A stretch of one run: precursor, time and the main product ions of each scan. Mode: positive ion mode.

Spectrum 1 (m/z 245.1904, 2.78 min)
84.0867 | 156; 86.1035 | 259; 116.0542 | 108; 120.0875 | 269; 130.0939 | 120; 134.0662 | 141; 144.0493 | 141; 155.1235 | 235; 162.0605 | 1000; 188.0378 | 123; 192.0385 | 172; 194.0783 | 185; 202.0204 | 131; 209.1017 | 124; 210.0493 | 387; 220.0323 | 265; 228.0582 | 234; 238.0420 | 343

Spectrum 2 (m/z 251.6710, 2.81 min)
84.0539 | 44; 84.0877 | 178; 86.1026 | 198; 110.0785 | 89; 120.0838 | 44; 130.0930 | 115; 146.0636 | 74; 147.1173 | 44; 158.1004 | 44; 162.0595 | 79; 174.9882 | 54; 184.9741 | 48; 190.1219 | 46; 198.9335 | 69; 216.9457 | 129; 234.9562 | 1000; 235.9529 | 104; 249.1647 | 110

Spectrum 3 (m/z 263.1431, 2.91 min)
70.0734 | 82; 103.0610 | 129; 110.0784 | 43; 116.0774 | 233; 120.0866 | 1000; 121.0901 | 61; 234.9557 | 40

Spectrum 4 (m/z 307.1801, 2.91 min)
70.0734 | 1000; 84.0873 | 132; 107.0571 | 113; 110.0776 | 258; 112.0934 | 692; 128.0757 | 111; 137.0659 | 267; 146.0321 | 111; 147.0493 | 105; 147.1179 | 141; 175.0459 | 109; 175.1239 | 192; 203.0390 | 360; 221.0480 | 337; 221.1681 | 112; 263.9093 | 207; 305.1613 | 162; 307.1774 | 255

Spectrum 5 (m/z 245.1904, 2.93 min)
69.0767 | 110; 83.0693 | 54; 84.0862 | 51; 86.1035 | 1000; 87.1034 | 61; 105.0754 | 74; 110.0777 | 71; 121.0715 | 69; 127.0883 | 54; 130.0730 | 115; 132.0521 | 89; 132.1086 | 61; 140.0767 | 49; 162.0588 | 60; 175.0070 | 66; 202.0207 | 69; 234.9560 | 83; 238.0453 | 68

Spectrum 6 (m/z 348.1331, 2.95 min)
70.0726 | 88; 84.0885 | 136; 86.1040 | 125; 105.0644 | 184; 110.0782 | 91; 120.0868 | 134; 129.1067 | 182; 132.0499 | 724; 133.0565 | 94; 137.0539 | 82; 150.0609 | 77; 244.1134 | 351; 248.1442 | 177; 300.0169 | 79; 328.0110 | 175; 330.1223 | 893; 331.1307 | 195; 348.1333 | 1000

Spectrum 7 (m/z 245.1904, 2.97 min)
84.0891 | 90; 86.1038 | 1000; 110.0783 | 56; 118.0713 | 75; 120.0482 | 58; 120.0838 | 109; 129.1093 | 65; 140.0808 | 81; 162.0590 | 116; 185.0380 | 56; 187.1005 | 90

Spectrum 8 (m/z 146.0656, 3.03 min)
91.0604 | 113; 95.0549 | 40; 105.0518 | 93; 117.0630 | 79; 118.0716 | 79; 128.0554 | 1000; 129.0591 | 433; 130.0518 | 67; 130.0688 | 81; 132.0502 | 44; 133.0576 | 41; 146.0657 | 449

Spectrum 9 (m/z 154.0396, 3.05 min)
95.0578 | 49; 102.0523 | 135; 104.0561 | 43; 117.0632 | 44; 118.0704 | 44; 128.0543 | 651; 129.0626 | 1000; 130.0702 | 267; 132.0501 | 351; 133.0588 | 121; 145.0574 | 65; 146.0654 | 527; 147.0672 | 46

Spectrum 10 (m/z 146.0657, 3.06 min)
91.0614 | 186; 102.0514 | 52; 105.0514 | 97; 117.0634 | 70; 118.0726 | 44; 128.0555 | 1000; 129.0548 | 305; 130.0471 | 43; 130.0696 | 47; 132.0505 | 83; 146.0657 | 380

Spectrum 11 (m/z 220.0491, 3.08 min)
105.0766 | 64; 107.0574 | 141; 118.0699 | 100; 121.0723 | 61; 128.0551 | 460; 132.0522 | 61; 146.0658 | 1000; 147.0706 | 71; 156.0615 | 164; 160.0251 | 113; 162.0595 | 127; 169.0324 | 117; 174.0259 | 135; 183.0285 | 174; 184.0129 | 134; 202.0227 | 394; 204.0379 | 86; 209.0509 | 85

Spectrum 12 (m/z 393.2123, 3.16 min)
70.0731 | 23; 86.1022 | 38; 110.0770 | 26; 120.0856 | 33; 136.0833 | 31; 147.1188 | 20; 165.0627 | 20; 185.1694 | 23; 201.1250 | 18; 204.0920 | 17; 216.0923 | 127; 217.0987 | 24; 240.0915 | 70; 246.1022 | 24; 279.1353 | 41; 285.1111 | 26; 300.1113 | 81; 393.2112 | 1000

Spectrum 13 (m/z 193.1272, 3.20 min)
91.0609 | 104; 105.0758 | 247; 107.0548 | 70; 118.0717 | 49; 128.0550 | 500; 129.0569 | 58; 132.0500 | 172; 133.1071 | 294; 134.1083 | 41; 135.0505 | 107; 146.0661 | 1000; 147.0686 | 84

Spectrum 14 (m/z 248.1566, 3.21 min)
84.0889 | 137; 91.0619 | 108; 103.0610 | 62; 104.0676 | 83; 107.0553 | 146; 112.1180 | 215; 113.0770 | 136; 119.0551 | 89; 120.0629 | 95; 131.0546 | 126; 155.1238 | 650; 182.0770 | 88; 197.1021 | 63; 207.0847 | 57; 210.0715 | 152; 211.0776 | 54; 225.0956 | 1000; 226.0992 | 139

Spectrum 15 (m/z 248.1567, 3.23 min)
84.0883 | 169; 91.0611 | 148; 103.0611 | 73; 104.0685 | 78; 107.0551 | 174; 112.1183 | 252; 113.0770 | 136; 119.0550 | 79; 120.0630 | 124; 131.0558 | 128; 155.1236 | 600; 182.0775 | 78; 210.0712 | 174; 211.0781 | 79; 223.0338 | 114; 225.0954 | 1000; 226.0992 | 161; 241.0426 | 77

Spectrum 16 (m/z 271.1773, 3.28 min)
84.0876 | 129; 107.0554 | 1000; 108.0585 | 96; 112.1185 | 320; 113.0774 | 110; 121.0707 | 91; 133.0708 | 58; 135.0509 | 150; 150.0739 | 526; 151.0806 | 58; 155.1236 | 509; 163.0791 | 133; 165.0958 | 216; 191.0754 | 470; 206.1215 | 115; 211.0395 | 60; 223.0330 | 68; 241.0417 | 58

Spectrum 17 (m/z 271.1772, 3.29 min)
84.0883 | 185; 91.0628 | 51; 107.0550 | 1000; 108.0585 | 78; 112.1171 | 279; 113.0775 | 104; 121.0709 | 116; 129.1465 | 53; 135.0506 | 134; 148.0554 | 70; 150.0727 | 508; 151.0779 | 95; 155.1231 | 500; 163.0815 | 198; 165.0972 | 247; 191.0753 | 330; 206.1216 | 130; 241.0456 | 51

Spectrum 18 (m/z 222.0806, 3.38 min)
107.0557 | 1000; 108.0584 | 81; 116.0554 | 80; 134.0653 | 114; 144.0507 | 182; 148.0444 | 77; 162.0605 | 994; 163.0629 | 64; 206.1220 | 252

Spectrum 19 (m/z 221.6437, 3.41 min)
107.0558 | 1000; 108.0586 | 52; 116.0550 | 43; 121.0710 | 59; 134.0661 | 66; 144.0499 | 55; 162.0606 | 453; 203.9892 | 45; 206.1212 | 229

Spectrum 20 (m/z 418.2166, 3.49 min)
86.1029 | 182; 124.0460 | 97; 130.0712 | 329; 132.0863 | 465; 132.1076 | 126; 136.0800 | 114; 144.0840 | 110; 159.0968 | 1000; 160.0994 | 139; 170.0655 | 423; 177.1042 | 114; 179.0847 | 113; 180.0691 | 98; 187.1500 | 178; 195.0824 | 117; 221.0953 | 181; 289.1453 | 247; 416.1469 | 111

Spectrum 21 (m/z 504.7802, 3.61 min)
70.0728 | 121; 72.0881 | 126; 86.1032 | 172; 110.0780 | 181; 120.0881 | 199; 137.0652 | 215; 183.1192 | 87; 229.1589 | 355; 236.1323 | 1000; 237.1366 | 141; 250.1487 | 152; 252.1138 | 105; 279.1406 | 111; 307.2081 | 106; 323.0879 | 88; 485.2675 | 415; 486.2686 | 128; 502.2939 | 601

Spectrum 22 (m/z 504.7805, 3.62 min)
72.0878 | 146; 86.1043 | 284; 110.0778 | 213; 120.0888 | 230; 137.0658 | 298; 159.0967 | 164; 173.1341 | 186; 183.1203 | 147; 188.0758 | 141; 226.0376 | 131; 229.1618 | 238; 236.1327 | 1000; 252.1121 | 134; 272.0410 | 191; 307.2085 | 155; 323.0879 | 201; 485.2726 | 369; 502.2932 | 565

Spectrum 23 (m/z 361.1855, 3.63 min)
84.0529 | 42; 110.0769 | 101; 116.0766 | 45; 120.0859 | 72; 136.0835 | 49; 147.1201 | 68; 149.0655 | 53; 159.0971 | 57; 173.0792 | 40; 175.1148 | 46; 231.1204 | 56; 287.0477 | 50; 289.1660 | 1000; 290.1708 | 116; 361.1859 | 624

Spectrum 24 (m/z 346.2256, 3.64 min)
85.0359 | 808; 86.0400 | 70; 86.1036 | 87; 95.0923 | 61; 97.1084 | 154; 111.1233 | 80; 116.0778 | 68; 121.0726 | 64; 137.0650 | 57; 137.1021 | 61; 139.1175 | 378; 144.1074 | 217; 157.1296 | 81; 241.1479 | 1000; 242.1530 | 106; 261.1059 | 60; 344.2107 | 105; 346.2259 | 530

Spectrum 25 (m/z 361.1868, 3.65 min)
70.0727 | 103; 84.0888 | 80; 86.1032 | 135; 110.0779 | 78; 120.0873 | 104; 121.0705 | 65; 130.0912 | 77; 135.0858 | 72; 136.0813 | 72; 162.0603 | 62; 201.1298 | 55; 202.0771 | 54; 238.0428 | 62; 287.0511 | 67; 289.1657 | 1000; 298.1430 | 56; 359.2318 | 77; 361.1859 | 597

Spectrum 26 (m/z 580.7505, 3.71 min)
86.1043 | 123; 110.0777 | 1000; 116.0754 | 123; 120.0876 | 166; 136.0823 | 81; 154.0670 | 70; 176.0968 | 319; 217.1395 | 170; 245.1315 | 127; 263.1431 | 172; 288.0692 | 123; 289.1809 | 211; 317.1739 | 137; 373.1577 | 157; 401.1519 | 185; 504.1613 | 96; 505.1639 | 68; 521.1861 | 77

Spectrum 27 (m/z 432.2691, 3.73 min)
84.0883 | 148; 86.1039 | 708; 120.0859 | 240; 129.1090 | 142; 130.0926 | 283; 136.0818 | 1000; 147.1202 | 328; 159.0980 | 128; 187.1145 | 348; 215.1055 | 266; 228.0659 | 132; 249.1651 | 160; 251.1058 | 263; 260.2020 | 136; 273.1272 | 183; 279.1007 | 624; 378.1696 | 299; 429.2490 | 175

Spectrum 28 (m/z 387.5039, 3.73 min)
70.0740 | 57; 84.0516 | 91; 86.1036 | 67; 110.0777 | 333; 120.0873 | 228; 124.0816 | 211; 136.0837 | 48; 180.1075 | 1000; 181.1083 | 112; 199.0230 | 44; 217.1387 | 160; 242.0629 | 44; 243.0490 | 62; 245.1342 | 75; 260.0751 | 75; 288.0671 | 117; 303.1759 | 83; 385.2203 | 148

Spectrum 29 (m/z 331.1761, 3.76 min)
146.0633 | 49; 173.1380 | 57; 243.0912 | 51; 259.1559 | 1000; 260.1595 | 76; 269.1956 | 45; 331.1760 | 937

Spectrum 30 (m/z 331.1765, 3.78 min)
110.0805 | 43; 111.0854 | 47; 241.2038 | 44; 251.1840 | 49; 259.1554 | 1000; 259.2083 | 42; 260.1577 | 110; 269.1947 | 128; 331.1758 | 869

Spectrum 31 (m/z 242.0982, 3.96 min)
94.0481 | 56; 122.0419 | 186; 137.0654 | 1000; 138.0682 | 75; 150.0729 | 58; 160.9962 | 165; 179.0063 | 307; 180.0129 | 60; 187.0800 | 44; 197.0175 | 401; 198.0219 | 53; 205.0907 | 76; 211.0295 | 46; 211.0812 | 72; 215.0279 | 269; 228.0352 | 59; 229.0888 | 78; 242.0993 | 62

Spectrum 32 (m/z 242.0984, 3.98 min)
107.0559 | 81; 122.0419 | 143; 137.0655 | 1000; 138.0669 | 73; 150.0727 | 86; 160.9972 | 146; 174.0464 | 70; 179.0060 | 268; 187.0813 | 64; 197.0172 | 429; 205.0919 | 92; 211.0327 | 53; 211.0773 | 45; 215.0280 | 258; 216.0334 | 51; 228.0334 | 48; 229.0892 | 125; 242.0995 | 106

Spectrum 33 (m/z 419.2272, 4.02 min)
159.1002 | 49; 167.0770 | 45; 347.2074 | 1000; 348.2112 | 189; 419.2274 | 827

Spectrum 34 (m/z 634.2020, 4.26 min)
345.1476 | 58; 522.2503 | 40; 534.2203 | 132; 536.2368 | 1000; 537.2394 | 307; 538.2371 | 88; 554.2462 | 91

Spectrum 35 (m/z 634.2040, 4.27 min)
345.1486 | 77; 534.2207 | 131; 536.2369 | 1000; 537.2401 | 331; 538.2392 | 96; 554.2475 | 111; 555.2477 | 41

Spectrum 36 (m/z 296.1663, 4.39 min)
105.0769 | 179; 110.0665 | 506; 120.0859 | 149; 124.0812 | 1000; 125.0882 | 386; 136.0811 | 326; 159.1242 | 181; 164.0759 | 394; 179.0647 | 193; 180.1026 | 163; 199.9960 | 175; 211.1283 | 346; 212.1335 | 243; 269.1281 | 289; 271.1470 | 186; 283.1463 | 258; 285.1631 | 860; 286.1663 | 198

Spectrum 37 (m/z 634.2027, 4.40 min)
518.2241 | 43; 522.2490 | 45; 534.2194 | 81; 536.2368 | 1000; 537.2398 | 328; 538.2398 | 92; 554.2479 | 102

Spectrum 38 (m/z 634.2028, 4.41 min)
534.2209 | 71; 536.2365 | 1000; 537.2401 | 333; 538.2379 | 86; 554.2444 | 121; 555.2473 | 42

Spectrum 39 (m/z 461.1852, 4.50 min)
105.0766 | 60; 120.0867 | 70; 126.0258 | 68; 137.0647 | 147; 157.1054 | 73; 304.1939 | 82; 316.1034 | 71; 323.0997 | 99; 329.1051 | 71; 364.1465 | 184; 372.1574 | 215; 373.1534 | 118; 384.1587 | 85; 393.1629 | 145; 445.2380 | 61; 459.2386 | 61; 459.2800 | 86; 461.1861 | 1000

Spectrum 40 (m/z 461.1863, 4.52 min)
120.0881 | 126; 126.0288 | 87; 136.0674 | 136; 137.0659 | 177; 148.0664 | 100; 161.1388 | 94; 171.1222 | 91; 304.1908 | 91; 314.1100 | 85; 323.0967 | 100; 364.1461 | 119; 372.1553 | 99; 373.1520 | 280; 384.1572 | 148; 393.1600 | 98; 418.2732 | 87; 459.2783 | 172; 461.1861 | 1000

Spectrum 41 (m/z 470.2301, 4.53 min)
345.1481 | 1000; 346.1507 | 221; 468.3086 | 105

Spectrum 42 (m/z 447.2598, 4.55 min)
95.0930 | 37; 110.0787 | 67; 124.0818 | 110; 134.0325 | 37; 136.0670 | 53; 140.1131 | 80; 156.0824 | 44; 253.1983 | 68; 351.1895 | 92; 369.1999 | 57; 375.2385 | 915; 376.2417 | 244; 445.2598 | 88; 447.2604 | 1000

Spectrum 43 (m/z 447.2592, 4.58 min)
110.0780 | 85; 124.0806 | 55; 136.0670 | 74; 137.0635 | 37; 140.1122 | 45; 147.1201 | 39; 156.0814 | 64; 159.1219 | 62; 247.0909 | 45; 253.1990 | 54; 271.2090 | 52; 351.1874 | 91; 369.1955 | 81; 375.2384 | 858; 376.2442 | 142; 389.2633 | 37; 445.2615 | 142; 447.2610 | 1000

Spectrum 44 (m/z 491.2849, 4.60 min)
135.1223 | 44; 209.1379 | 35; 233.1689 | 38; 247.0914 | 76; 261.1640 | 36; 273.1029 | 33; 333.1774 | 64; 351.1884 | 212; 352.1882 | 42; 369.1991 | 251; 370.1989 | 58; 383.1836 | 38; 387.2106 | 98; 419.2640 | 793; 420.2683 | 212; 421.2669 | 36; 489.3205 | 96; 491.2853 | 1000

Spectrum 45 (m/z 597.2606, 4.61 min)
126.0279 | 189; 208.0679 | 124; 209.1371 | 88; 227.1476 | 166; 319.2448 | 159; 337.2565 | 534; 338.2599 | 151; 343.1690 | 135; 344.1736 | 330; 345.1801 | 281; 462.2686 | 1000; 463.2737 | 285; 464.2691 | 129; 469.2554 | 91; 572.2563 | 278; 573.2628 | 91; 594.3370 | 185; 595.3460 | 107

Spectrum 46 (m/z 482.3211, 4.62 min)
110.0769 | 309; 126.0282 | 115; 152.0756 | 75; 156.0823 | 599; 157.0862 | 93; 159.1227 | 56; 271.1487 | 86; 299.1424 | 106; 330.1609 | 114; 331.1683 | 236; 337.2567 | 105; 358.1556 | 393; 359.1627 | 1000; 360.1658 | 217; 462.2749 | 57; 479.3014 | 64; 480.3070 | 161; 482.3213 | 272

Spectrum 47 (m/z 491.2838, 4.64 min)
86.1029 | 36; 116.0778 | 42; 120.0862 | 42; 233.1662 | 45; 287.1657 | 55; 333.1770 | 45; 351.1866 | 113; 367.1311 | 208; 367.1860 | 40; 368.1313 | 96; 369.1632 | 35; 369.1978 | 137; 387.1996 | 76; 419.2635 | 639; 420.2671 | 192; 423.2118 | 35; 489.3169 | 101; 491.2852 | 1000

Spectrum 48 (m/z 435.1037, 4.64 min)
109.1097 | 96; 121.1079 | 63; 146.0336 | 60; 159.1216 | 63; 164.0785 | 76; 177.0593 | 57; 188.0403 | 55; 216.1096 | 133; 228.0521 | 800; 229.0582 | 1000; 230.0637 | 158; 242.1268 | 57; 351.1850 | 60; 361.2212 | 69; 389.1006 | 63; 432.2425 | 68; 433.2404 | 81; 435.1051 | 118

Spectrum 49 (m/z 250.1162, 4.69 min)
109.0577 | 50; 134.0520 | 336; 152.0637 | 62; 165.0283 | 232; 182.0550 | 1000; 183.0583 | 70; 194.0524 | 55

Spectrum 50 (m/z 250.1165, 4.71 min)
134.0517 | 378; 152.0642 | 53; 165.0287 | 183; 182.0543 | 1000; 183.0560 | 74; 184.0509 | 61; 194.0538 | 67; 250.1143 | 59

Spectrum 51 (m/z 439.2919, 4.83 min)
85.0343 | 388; 103.0802 | 133; 121.1066 | 86; 123.0497 | 1000; 131.0764 | 413; 137.0647 | 369; 144.1074 | 135; 149.0658 | 79; 163.0814 | 113; 249.1888 | 270; 250.1497 | 139; 277.1831 | 883; 278.1880 | 205; 308.0725 | 127; 315.1718 | 94; 351.0857 | 184; 379.2141 | 222; 439.2942 | 361

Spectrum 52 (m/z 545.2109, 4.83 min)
177.0612 | 136; 253.1964 | 155; 355.2670 | 311; 356.2689 | 129; 397.3098 | 144; 411.2248 | 291; 411.2899 | 455; 429.2346 | 163; 429.3013 | 1000; 430.3059 | 388; 447.2409 | 309; 448.2507 | 139; 527.2010 | 561; 528.2074 | 149; 542.3163 | 136; 543.2982 | 374; 543.3256 | 472; 545.2152 | 331

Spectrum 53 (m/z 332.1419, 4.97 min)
91.0614 | 56; 95.0920 | 55; 96.0513 | 103; 105.0738 | 55; 107.0908 | 68; 119.0918 | 76; 139.0270 | 146; 141.1319 | 116; 147.1245 | 94; 161.1383 | 64; 208.1735 | 309; 209.1562 | 80; 225.1351 | 1000; 226.1388 | 87; 226.1846 | 81; 266.1599 | 59; 270.1625 | 54; 330.1734 | 69

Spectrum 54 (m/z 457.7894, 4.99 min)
95.0917 | 118; 121.1078 | 109; 145.1060 | 197; 159.1219 | 294; 161.1389 | 136; 173.1389 | 127; 193.1297 | 100; 351.1903 | 137; 355.2655 | 534; 389.2531 | 1000; 411.2240 | 144; 427.1930 | 102; 429.2349 | 239; 431.2624 | 278; 445.2086 | 115; 447.2437 | 415; 448.2536 | 111; 456.2530 | 129

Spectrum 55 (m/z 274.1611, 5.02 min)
81.0764 | 158; 95.0924 | 237; 105.0772 | 251; 107.0927 | 147; 119.0929 | 163; 121.1063 | 163; 131.0913 | 169; 147.1216 | 170; 157.1062 | 157; 159.1218 | 184; 200.1181 | 254; 203.0627 | 143; 206.1189 | 434; 215.1241 | 587; 224.1299 | 1000; 233.1335 | 215; 234.9548 | 163; 271.1238 | 164

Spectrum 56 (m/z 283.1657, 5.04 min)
81.0774 | 183; 95.0925 | 169; 107.0927 | 155; 119.0913 | 145; 121.1079 | 142; 133.1072 | 156; 145.1074 | 180; 147.1234 | 165; 159.1218 | 278; 197.1132 | 173; 200.1183 | 251; 203.1066 | 167; 206.1189 | 600; 215.1245 | 761; 224.1299 | 1000; 233.1342 | 423; 269.1108 | 254; 271.1256 | 160

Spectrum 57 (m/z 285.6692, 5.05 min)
105.0762 | 114; 133.1069 | 106; 145.1070 | 109; 159.1219 | 206; 161.1380 | 93; 178.1036 | 107; 187.1119 | 148; 196.1022 | 107; 196.1153 | 113; 197.1142 | 127; 200.1190 | 190; 203.0629 | 92; 206.1195 | 466; 215.1248 | 565; 224.1297 | 1000; 233.1349 | 346; 269.1109 | 122; 271.1255 | 133

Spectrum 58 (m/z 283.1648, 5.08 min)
95.0932 | 125; 105.0766 | 193; 107.0922 | 116; 119.0917 | 200; 131.0921 | 137; 145.1065 | 166; 159.1223 | 165; 161.1384 | 194; 187.1109 | 198; 196.0999 | 166; 197.1099 | 116; 200.1198 | 210; 206.1185 | 292; 215.1245 | 672; 223.1211 | 114; 224.1296 | 1000; 233.1344 | 339; 269.1115 | 160

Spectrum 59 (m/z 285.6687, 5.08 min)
81.0773 | 100; 95.0918 | 104; 105.0755 | 140; 131.0911 | 81; 133.1078 | 103; 145.1080 | 87; 159.1233 | 158; 161.1374 | 124; 187.1098 | 166; 196.0993 | 95; 197.1105 | 112; 200.1182 | 140; 206.1190 | 385; 215.1246 | 671; 224.1293 | 1000; 233.1339 | 269; 269.1100 | 134; 271.1255 | 112

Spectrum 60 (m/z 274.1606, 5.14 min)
95.0926 | 232; 105.0770 | 370; 107.0906 | 212; 119.0924 | 238; 133.1053 | 197; 135.1234 | 179; 145.1065 | 196; 147.1218 | 194; 159.1228 | 427; 161.1375 | 244; 196.0970 | 212; 200.1199 | 242; 203.1070 | 200; 206.1188 | 578; 215.1234 | 840; 224.1296 | 1000; 233.1353 | 247; 271.1263 | 183

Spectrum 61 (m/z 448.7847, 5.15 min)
105.0763 | 41; 133.1081 | 41; 135.1228 | 41; 147.1230 | 65; 159.1228 | 102; 161.1381 | 53; 195.1429 | 40; 337.2538 | 47; 355.2663 | 244; 356.2685 | 62; 373.2787 | 56; 411.2237 | 57; 429.2343 | 268; 430.2356 | 75; 446.2823 | 95; 446.7849 | 64; 447.2446 | 1000

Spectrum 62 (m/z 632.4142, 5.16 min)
159.1220 | 51; 337.2561 | 43; 355.2662 | 314; 356.2690 | 86; 373.2763 | 93; 410.2633 | 43; 419.2668 | 36; 429.2336 | 83; 437.2772 | 28; 446.2817 | 54; 447.2452 | 337; 448.2479 | 90; 465.2541 | 104; 466.2577 | 36; 614.4058 | 31; 623.4096 | 36; 623.9146 | 30; 632.4155 | 1000

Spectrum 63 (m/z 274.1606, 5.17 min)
81.0769 | 166; 93.0769 | 203; 95.0928 | 331; 105.0754 | 312; 107.0913 | 200; 109.1066 | 162; 119.0913 | 221; 121.1074 | 183; 133.1077 | 251; 145.1051 | 172; 159.1244 | 323; 177.0896 | 153; 196.0982 | 320; 206.1181 | 421; 215.1237 | 865; 224.1292 | 1000; 233.1337 | 415; 269.1117 | 179

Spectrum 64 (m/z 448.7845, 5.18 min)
95.0925 | 46; 105.0756 | 43; 124.0815 | 53; 135.1236 | 44; 140.1121 | 58; 145.1081 | 43; 147.1229 | 58; 159.1211 | 109; 161.1379 | 46; 355.2668 | 234; 356.2693 | 87; 373.2749 | 63; 411.2228 | 70; 429.2328 | 269; 430.2364 | 76; 446.2775 | 83; 447.2437 | 1000

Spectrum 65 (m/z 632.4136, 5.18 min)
159.1214 | 66; 337.2526 | 57; 355.2660 | 421; 356.2690 | 118; 373.2759 | 135; 391.2874 | 45; 410.2619 | 48; 429.2328 | 97; 446.2828 | 44; 446.7827 | 45; 447.2438 | 375; 448.2451 | 95; 465.2540 | 146; 466.2582 | 63; 483.2653 | 57; 536.2361 | 52; 623.9088 | 42; 632.4146 | 1000

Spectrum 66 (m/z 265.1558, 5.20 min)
95.0933 | 300; 105.0771 | 377; 107.0909 | 187; 131.0923 | 200; 133.1061 | 184; 145.1068 | 196; 147.1224 | 180; 159.1217 | 382; 161.1387 | 208; 196.1016 | 236; 197.1119 | 190; 200.1189 | 189; 203.1087 | 178; 206.1202 | 376; 215.1244 | 623; 224.1287 | 1000; 233.1342 | 316; 251.0999 | 198

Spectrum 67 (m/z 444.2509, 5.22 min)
81.0775 | 119; 109.1069 | 121; 122.0662 | 272; 124.0815 | 195; 135.1240 | 150; 138.0968 | 1000; 140.1121 | 348; 145.1060 | 132; 159.1214 | 225; 199.1529 | 172; 207.1521 | 222; 235.1503 | 106; 251.1795 | 431; 252.1854 | 184; 253.1967 | 104; 355.2655 | 285; 429.2394 | 238; 444.2483 | 175

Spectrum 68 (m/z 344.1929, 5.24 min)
88.0470 | 53; 127.0266 | 47; 133.1072 | 62; 139.0261 | 114; 155.1498 | 167; 187.0403 | 47; 222.1893 | 502; 223.1730 | 105; 223.1927 | 91; 237.1347 | 50; 239.1514 | 1000; 240.1522 | 138; 240.1999 | 88; 263.1492 | 47; 264.1995 | 50; 280.1801 | 59; 284.1696 | 100; 344.1929 | 99

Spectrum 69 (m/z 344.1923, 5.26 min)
81.0771 | 59; 93.0763 | 43; 95.0919 | 56; 109.1082 | 53; 139.0270 | 104; 151.0831 | 43; 154.1652 | 54; 155.1480 | 163; 171.1239 | 51; 187.0412 | 47; 222.1897 | 477; 223.1766 | 123; 239.1503 | 1000; 240.1532 | 102; 240.1999 | 70; 241.1525 | 44; 258.1578 | 62; 344.1942 | 81

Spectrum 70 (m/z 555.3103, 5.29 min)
85.0354 | 77; 105.0766 | 34; 119.0915 | 52; 122.0340 | 57; 130.0557 | 175; 130.0913 | 54; 133.1071 | 59; 144.1073 | 130; 162.0250 | 32; 164.0424 | 36; 183.0713 | 38; 189.1695 | 176; 243.1512 | 57; 333.2092 | 132; 394.2979 | 40; 426.2698 | 40; 553.2965 | 67; 555.3102 | 1000

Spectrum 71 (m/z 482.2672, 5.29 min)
86.1036 | 100; 120.0875 | 54; 132.0867 | 58; 158.1024 | 208; 160.0814 | 96; 169.1387 | 150; 176.1120 | 594; 177.1141 | 83; 188.1485 | 291; 245.1686 | 126; 279.1749 | 106; 289.1947 | 542; 290.1982 | 144; 317.1830 | 187; 335.1925 | 1000; 336.1964 | 159; 353.2030 | 713; 354.2047 | 98

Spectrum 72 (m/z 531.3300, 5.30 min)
130.0566 | 25; 144.1078 | 20; 407.1098 | 86; 408.1115 | 26; 429.2308 | 40; 447.2428 | 116; 448.2438 | 19; 461.2790 | 28; 463.2403 | 48; 465.2561 | 235; 466.2599 | 44; 481.2462 | 32; 483.2670 | 85; 484.2687 | 20; 511.2587 | 30; 528.3073 | 30; 529.3152 | 448; 531.3308 | 1000

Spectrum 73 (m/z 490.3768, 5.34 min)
85.0356 | 284; 119.0911 | 55; 144.1084 | 117; 237.2245 | 59; 255.1739 | 64; 335.1918 | 106; 339.2574 | 178; 429.2395 | 64; 445.2299 | 97; 447.2435 | 161; 463.2378 | 347; 464.2444 | 73; 465.2523 | 260; 466.2546 | 70; 481.2501 | 79; 483.2643 | 125; 488.3521 | 64; 490.3760 | 1000

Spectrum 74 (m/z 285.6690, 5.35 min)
95.0924 | 173; 107.0920 | 178; 131.0916 | 131; 145.1064 | 167; 159.1210 | 186; 161.1359 | 133; 187.1099 | 149; 200.1218 | 156; 205.1109 | 230; 206.1186 | 300; 214.1165 | 662; 215.1241 | 551; 223.1216 | 1000; 224.1295 | 871; 232.1262 | 428; 233.1341 | 252; 241.1326 | 159; 269.1101 | 156

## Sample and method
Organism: Mus musculus
Acquired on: impact
Extract: 50% methanol
Latitude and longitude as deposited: 32.84 N, 117.26 W
Method: LC-MS C18 positive ESI, maXis Impact
Treatment: Trypanosoma cruzi infection (CL+Luc)
Material: feces
Health: Chagas disease (infected)
Time: day 0 post-infection
Infection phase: pre
Repository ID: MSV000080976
